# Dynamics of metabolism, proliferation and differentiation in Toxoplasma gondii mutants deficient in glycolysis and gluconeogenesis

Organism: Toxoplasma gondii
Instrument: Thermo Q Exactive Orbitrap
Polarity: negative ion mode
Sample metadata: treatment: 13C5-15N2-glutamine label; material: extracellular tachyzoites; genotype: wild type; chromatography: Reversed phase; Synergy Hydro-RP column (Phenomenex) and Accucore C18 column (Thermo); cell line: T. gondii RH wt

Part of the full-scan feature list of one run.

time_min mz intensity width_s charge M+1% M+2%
17.43 120.896 3.9e4 4 - - -
17.43 129.975 3.8e4 6 - - -
17.43 384.276 7.0e4 5 - - -
17.43 315.254 5.4e4 7 - - -
17.43 788.549 5.1e4 1 - - -
17.43 473.307 5.0e4 6 - - -
17.43 186.085 4.2e4 4 - - -
17.43 135.019 4.0e4 2 - - -
17.43 163.003 3.9e4 3 - - -
17.43 197.118 3.8e4 1 - - -
17.43 497.316 3.6e4 1 - - -
17.44 213.113 5.4e4 11 - - -
17.44 911.567 5.2e4 8 - - -
17.44 147.029 5.2e4 2 - - -
17.44 155.034 4.7e4 6 - - -
17.44 394.976 3.8e4 8 - - -
17.44 221.082 3.8e4 7 - - -
17.45 706.959 5.2e4 2 - - -
17.45 516.302 3.9e4 3 - - -
17.45 288.102 3.5e4 10 - - -
17.45 211.134 3.4e4 5 - - -
17.45 277.010 3.4e4 4 - - -
17.45 215.009 4.9e4 2 - - -
17.45 221.908 4.2e4 8 - - -
17.46 262.976 7.3e4 23 - - -
17.46 259.772 4.1e4 3 - - -
17.46 519.335 3.5e4 3 - - -
17.47 299.259 3.4e5 6 - - -
17.47 119.946 8.5e4 44 - - -
17.47 168.988 6.1e4 3 - - -
17.47 316.739 5.4e4 10 - - -
17.47 243.160 3.9e4 5 - - -
17.47 903.523 3.7e4 3 - - -
17.47 140.034 3.8e4 6 - - -
17.48 618.526 4.0e4 4 - - -
17.48 691.529 4.8e4 2 - - -
17.48 374.907 3.8e4 2 - - -
17.48 534.311 3.7e4 6 - - -
17.48 267.914 3.6e4 9 - - -
17.49 152.886 6.7e4 2 - - -
17.49 300.263 6.6e4 5 - - -
17.49 167.070 3.5e4 3 - - -
17.49 644.559 3.5e4 3 - - -
17.49 615.524 2.3e5 81 - - -
17.49 341.196 1.5e5 29 - - -
17.49 642.544 6.2e4 12 - - -
17.49 335.236 5.5e4 4 - - -
17.49 683.595 4.9e4 8 - - -
17.49 201.076 4.8e4 2 - - -
17.49 804.576 4.7e4 4 - - -
17.49 645.553 4.7e4 5 - - -
17.49 383.190 4.4e4 2 - - -
17.49 337.142 4.3e4 4 - - -
17.50 591.281 9.8e4 51 - - -
17.50 658.265 4.1e4 3 - - -
17.50 851.564 3.6e4 9 - - -
17.50 702.561 3.4e4 2 - - -
17.50 593.278 5.5e4 2 - - -
17.50 220.965 3.7e4 9 - - -
17.51 168.988 5.1e4 5 - - -
17.51 145.991 3.7e4 3 - - -
17.51 889.574 5.4e4 5 - - -
17.51 516.302 4.6e4 5 - - -
17.51 432.183 4.0e4 3 - - -
17.51 413.918 3.9e4 2 - - -
17.51 185.932 3.8e4 10 - - -
17.52 479.323 1.4e5 115 - - -
17.52 567.331 7.4e4 5 - - -
17.52 944.513 4.3e4 3 - - -
17.52 313.079 3.8e4 4 - - -
17.52 399.156 3.7e4 9 - - -
17.52 137.891 1.1e5 31 - - -
17.52 774.945 6.7e4 6 - - -
17.52 593.349 5.6e4 3 - - -
17.52 226.830 4.8e4 8 - - -
17.52 803.565 4.4e4 2 - - -
17.52 893.494 4.0e4 3 - - -
17.53 121.028 2.2e5 448 - - -
17.53 533.199 1.6e5 20 - - -
17.53 682.592 1.1e5 16 - - -
17.53 129.018 8.7e4 8 - - -
17.53 641.322 6.0e4 5 1 50 -
17.53 183.102 4.6e4 4 - - -
17.53 485.213 4.4e4 2 - - -
17.53 172.087 4.0e4 2 - - -
17.53 107.955 4.0e4 3 - - -
17.53 107.024 3.7e4 5 - - -
17.53 838.545 3.5e4 3 - - -
17.53 513.303 2.3e5 77 - - -
17.53 192.840 1.2e5 75 - - -
17.53 229.181 7.0e4 3 - - -
17.53 257.176 5.7e4 8 - - -
17.53 653.585 3.9e4 6 - - -
17.53 119.035 3.5e4 5 - - -
17.53 693.346 3.4e4 2 - - -
17.54 224.937 5.3e4 7 - - -
17.54 118.932 4.8e4 6 - - -
17.54 162.930 4.4e4 7 - - -
17.54 163.003 3.7e4 2 - - -
17.54 194.988 3.4e4 4 - - -
17.54 139.006 3.6e5 54 - - -
17.54 173.895 6.8e4 5 - - -
17.54 446.199 6.0e4 16 - - -
17.54 466.295 5.0e4 6 - - -
17.54 261.770 4.6e4 17 - - -
17.54 225.061 3.8e4 9 - - -
17.54 513.220 3.8e4 3 - - -
17.54 124.039 3.7e4 2 - - -
17.54 445.255 2.5e5 66 - - -
17.54 594.964 9.4e4 24 - - -
17.54 165.018 7.9e4 34 - - -
17.54 592.283 5.0e4 3 - - -
17.55 344.980 6.7e4 35 - - -
17.55 183.066 5.3e4 20 - - -
17.55 181.071 4.1e4 3 - - -
17.55 124.000 2.1e5 56 - - -
17.55 129.018 7.9e4 2 - - -
17.56 218.986 1.2e5 74 - - -
17.56 523.223 7.4e4 11 - - -
17.56 464.270 5.1e4 6 - - -
17.56 215.009 7.3e4 2 - - -
17.56 362.284 4.8e4 4 - - -
17.57 272.078 3.9e4 3 - - -
17.57 266.804 3.7e4 8 - - -
17.57 135.894 3.3e5 30 - - -
17.57 132.899 1.4e5 39 - - -
17.57 269.212 1.2e5 14 - - -
17.57 397.159 1.0e5 21 - - -
17.57 568.327 9.9e4 44 - - -
17.57 124.954 4.7e4 4 - - -
17.57 369.301 4.6e4 4 - - -
17.57 241.144 4.1e4 4 - - -
17.58 168.988 6.9e4 3 - - -
17.58 259.772 5.1e4 5 - - -
17.58 394.976 4.6e4 1 - - -
17.58 125.023 4.3e4 3 - - -
17.58 514.305 9.3e4 45 - - -
17.58 129.018 8.4e4 2 - - -
17.58 194.837 4.7e4 8 - - -
17.58 120.896 5.9e4 2 - - -
17.58 125.928 5.0e4 2 - - -
17.58 569.329 4.1e4 2 - - -
17.58 180.077 3.5e4 3 - - -
17.59 118.004 1.9e5 102 - - -
17.59 193.086 4.6e4 7 - - -
17.59 167.070 3.4e4 4 - - -
17.59 617.369 9.4e4 28 - - -
17.59 158.900 5.1e4 4 - - -
17.60 135.030 4.8e4 6 - - -
17.60 673.482 4.4e4 6 - - -
17.60 211.134 4.2e4 4 - - -
17.60 497.315 3.5e4 1 - - -
17.60 407.188 1.2e5 29 - - -
17.60 994.939 9.4e4 18 - - -
17.60 406.289 5.0e4 10 - - -
17.60 480.310 4.6e4 4 - - -
17.60 211.097 4.5e4 3 - - -
17.60 156.920 4.1e4 2 - - -
17.60 317.841 4.1e4 10 - - -
17.60 399.156 3.9e4 3 - - -
17.61 616.528 1.1e5 20 - - -
17.61 643.557 1.0e5 42 1 38 -
17.61 558.316 6.5e4 10 - - -
17.61 787.550 5.7e4 5 - - -
17.61 683.595 5.4e4 8 - - -
17.61 383.353 5.4e4 3 - - -
17.61 480.326 5.2e4 2 - - -
17.61 425.270 4.4e4 3 - - -
17.61 228.903 4.2e4 3 - - -
17.61 435.252 4.2e4 3 - - -
17.61 564.322 3.9e4 2 - - -
17.61 168.029 3.8e4 4 - - -
17.61 903.523 3.6e4 6 - - -
17.61 193.035 3.6e4 6 - - -
17.61 114.933 2.1e5 27 - - -
17.61 640.320 1.6e5 25 - - -
17.61 605.358 9.1e4 7 - - -
17.61 617.522 7.3e4 27 - - -
17.61 568.354 6.2e4 5 - - -
17.61 911.567 6.1e4 11 1 64 -
17.61 692.621 6.0e4 2 - - -
17.61 591.464 5.7e4 3 - - -
17.61 601.309 5.6e4 3 - - -
17.61 699.498 5.2e4 8 - - -
17.61 526.332 4.5e4 2 - - -
17.61 693.347 4.3e4 1 - - -
17.61 137.035 4.1e4 3 - - -
17.61 451.558 3.4e4 5 - - -
17.62 160.935 1.1e5 47 - - -
17.62 446.259 9.2e4 19 - - -
17.62 291.200 5.9e4 26 - - -
17.62 830.593 5.6e4 10 - - -
17.62 723.499 4.6e4 3 - - -
17.62 230.986 4.4e4 3 - - -
17.62 945.514 3.7e4 1 - - -
17.62 515.283 3.6e4 2 - - -
17.62 315.254 3.6e4 2 - - -
17.62 235.075 3.5e4 2 - - -
17.62 173.828 9.7e4 56 - - -
17.62 144.991 3.8e4 2 - - -
17.62 215.128 3.6e4 8 - - -
17.62 135.970 3.3e5 37 - - -
17.62 515.300 1.0e5 50 - - -
17.62 152.886 8.7e4 3 - - -
17.62 852.957 4.5e4 6 - - -
17.62 313.239 4.4e4 10 - - -
17.62 745.495 4.3e4 5 - - -
17.62 658.266 4.1e4 3 - - -
17.62 506.213 3.7e4 3 - - -
17.62 486.286 3.5e4 1 - - -
17.63 556.318 2.2e5 24 - - -
17.63 119.923 5.3e4 9 - - -
17.63 167.034 3.8e4 5 - - -
17.63 832.607 3.6e4 4 - - -
17.63 485.213 3.4e4 3 - - -
17.63 670.583 7.0e4 13 - - -
17.64 118.899 1.5e5 3 - - -
17.64 129.018 9.8e4 3 - - -
17.64 179.879 3.5e4 6 - - -
17.64 132.922 3.2e5 43 - - -
17.64 653.585 3.8e4 3 - - -
17.65 505.212 8.3e4 6 - - -
17.65 120.896 4.9e4 2 - - -
17.65 211.133 4.3e4 5 - - -
17.65 803.565 3.6e4 5 - - -
17.65 751.539 3.4e4 1 - - -
17.65 150.889 2.6e5 3 - - -
17.65 117.018 8.6e4 68 - - -
17.65 173.895 7.7e4 2 - - -
17.65 485.284 7.5e4 10 - - -
17.65 125.928 4.8e4 2 - - -
17.65 686.570 4.8e4 3 - - -
17.65 155.034 4.5e4 4 - - -
17.66 480.326 4.7e4 10 - - -
17.66 381.232 1.0e5 10 1 15 -
17.67 534.310 3.8e4 4 - - -
17.67 288.102 3.8e4 3 - - -
17.67 193.086 3.7e4 5 - - -
17.67 326.982 5.0e4 1 - - -
17.67 137.917 4.2e4 2 - - -
17.67 129.018 1.1e5 4 - - -
17.67 138.859 7.6e4 25 - - -
17.67 174.886 6.9e4 26 - - -
17.67 135.044 3.9e4 4 - - -
17.67 549.219 3.7e4 6 - - -
17.67 180.989 3.5e4 10 - - -
17.68 139.943 1.2e5 28 - - -
17.68 133.013 4.5e4 5 - - -
17.68 280.983 4.1e4 4 - - -
17.68 307.123 3.4e4 3 - - -
17.68 171.831 3.4e5 78 - - -
17.68 114.933 2.2e5 21 - - -
17.68 257.212 9.3e4 9 - - -
17.68 159.075 9.0e4 28 - - -
17.68 733.504 7.3e4 5 - - -
17.68 168.989 7.1e4 15 - - -
17.68 662.552 4.8e4 8 - - -
17.68 140.034 4.3e4 6 - - -
17.68 142.948 4.1e4 6 - - -
17.68 172.087 3.9e4 6 - - -
17.68 232.932 3.8e4 2 - - -
17.68 337.142 3.8e4 3 - - -
17.68 107.955 3.8e4 4 - - -
17.68 644.307 3.7e4 13 - - -
17.68 175.098 3.4e4 3 - - -
17.69 407.282 6.7e4 4 - - -
17.69 943.508 5.7e4 2 - - -
17.69 163.039 4.6e4 2 - - -
17.69 497.314 4.5e4 5 - - -
17.69 413.918 3.7e4 2 - - -
17.69 669.580 1.8e5 15 - - -
17.69 159.938 4.9e4 4 - - -
17.69 311.223 3.8e4 11 - - -
17.70 160.051 9.1e4 30 - - -
17.70 857.676 4.4e4 2 - - -
17.70 158.081 3.7e4 5 - - -
17.70 394.976 3.7e4 3 - - -
17.70 141.967 1.5e5 64 - - -
17.70 190.842 1.4e5 67 - - -
17.70 557.322 7.2e4 15 - - -
17.70 256.084 7.1e4 12 - - -
17.70 181.939 6.9e4 10 - - -
17.70 137.046 6.2e4 7 - - -
17.70 152.886 6.2e4 1 - - -
17.70 653.302 5.2e4 12 - - -
17.70 751.487 5.0e4 7 - - -
17.70 124.954 3.9e4 3 - - -
17.70 185.932 3.8e4 6 - - -
17.71 178.061 9.8e4 84 - - -
17.71 182.988 5.2e4 2 - - -
17.71 506.213 3.9e4 2 - - -
17.71 393.172 5.6e4 2 - - -
17.71 248.856 5.8e4 18 - - -
17.71 111.019 3.5e4 2 - - -
17.72 455.285 1.1e5 18 - - -
17.72 367.232 6.0e4 7 - - -
17.72 316.739 5.4e4 7 - - -
17.72 267.914 3.9e4 2 - - -
17.72 228.903 3.7e4 5 - - -
17.72 135.894 2.7e5 4 - - -
17.72 184.934 1.2e5 35 - - -
17.72 641.322 7.5e4 9 - - -
17.72 215.092 5.1e4 1 - - -
17.72 399.156 5.0e4 3 - - -
17.72 804.576 4.5e4 3 - - -
17.72 156.920 4.4e4 7 - - -
17.72 591.464 4.3e4 6 - - -
17.72 253.145 4.0e4 7 - - -
17.72 624.306 4.0e4 9 - - -
17.72 297.207 3.4e4 3 - - -
17.73 146.982 3.8e4 5 - - -
17.73 708.590 3.6e4 6 - - -
17.73 590.339 3.6e4 4 - - -
17.73 197.118 3.5e4 1 - - -
17.73 470.277 1.3e5 48 - - -
17.73 199.929 7.6e4 13 - - -
17.73 249.150 3.8e4 5 - - -
17.73 179.879 3.6e4 3 - - -
17.74 723.499 3.6e4 2 - - -
17.74 119.035 4.1e4 3 - - -
17.74 144.991 4.0e4 3 - - -
17.74 266.804 3.4e4 6 - - -
17.75 146.921 5.8e4 3 - - -
17.75 162.981 4.9e4 4 - - -
17.75 513.322 3.6e4 6 - - -
17.75 147.065 3.5e4 2 - - -
17.75 495.319 1.4e5 21 1 39 -
17.75 601.310 6.3e4 5 - - -
17.75 168.029 4.6e4 6 - - -
17.75 123.019 3.5e4 6 - - -
17.75 229.181 3.4e4 4 - - -
17.75 494.296 8.1e4 23 - - -
17.75 523.223 7.0e4 14 - - -
17.75 945.945 5.6e4 6 - - -
17.75 133.922 5.4e4 8 - - -
17.75 349.242 4.1e4 5 - - -
17.75 878.592 3.4e4 3 - - -
17.75 745.496 3.4e4 5 - - -
17.76 786.530 3.5e4 9 - - -
17.76 191.007 1.3e5 74 - - -
17.76 173.978 6.7e4 6 - - -
17.76 227.201 5.9e4 6 - - -
17.76 481.303 4.9e4 7 - - -
17.76 383.143 4.1e4 3 - - -
17.76 283.264 3.7e4 6 - - -
17.77 145.923 1.9e5 43 - - -
17.77 117.918 1.5e5 42 - - -
17.77 356.187 9.3e4 5 - - -
17.77 277.145 4.3e4 3 - - -
17.77 427.234 1.7e5 63 - - -
17.77 158.975 1.7e5 43 - - -
17.77 142.928 7.9e4 35 - - -
17.77 179.883 6.6e4 4 - - -
17.77 153.018 5.7e4 1 - - -
17.77 151.025 4.8e4 2 - - -
17.77 658.266 4.1e4 4 - - -
17.77 303.121 3.9e4 2 - - -
17.77 230.986 3.6e4 4 - - -
17.78 163.949 6.4e4 30 - - -
17.78 966.002 3.6e4 9 - - -
17.78 199.061 3.4e4 2 - - -
17.78 944.942 2.7e5 24 - - -
17.78 209.955 4.2e4 8 - - -
17.78 383.353 4.0e4 4 - - -
17.79 215.128 4.5e4 5 - - -
17.79 162.019 4.1e4 2 - - -
17.79 244.985 4.1e4 16 - - -
17.79 179.034 4.0e4 7 - - -
17.79 139.075 3.6e4 3 - - -
17.79 193.035 3.6e4 3 - - -
17.79 903.524 4.0e4 7 - - -
17.79 231.937 3.6e4 30 - - -
17.80 471.292 3.5e4 4 - - -
17.80 113.925 2.0e5 46 - - -
17.80 135.030 5.1e4 4 - - -
17.80 147.029 4.4e4 5 - - -
17.80 167.034 4.0e4 6 - - -
17.80 168.986 3.5e4 5 - - -
17.80 163.003 3.4e4 4 - - -
17.81 227.129 4.9e4 3 - - -
17.81 325.873 3.6e4 7 - - -
17.81 135.894 2.5e5 9 - - -
17.81 118.926 1.3e5 14 - - -
17.81 129.018 8.8e4 2 - - -
17.81 842.972 6.6e4 3 - - -
17.81 162.930 5.0e4 3 - - -
17.81 425.258 4.8e4 8 - - -
17.81 564.322 4.3e4 7 - - -
17.81 708.591 4.2e4 1 - - -
17.82 268.801 7.0e4 3 - - -
17.82 215.009 5.7e4 3 - - -
17.82 199.133 3.9e4 4 - - -
17.82 130.086 3.4e4 2 - - -
17.83 215.092 4.0e4 5 - - -
17.83 394.977 3.7e4 5 - - -
17.83 110.035 4.3e4 2 - - -
17.83 474.287 4.0e4 2 - - -
17.83 180.989 4.1e4 4 - - -
17.83 156.920 3.8e4 2 - - -
17.84 145.050 1.1e5 108 - - -
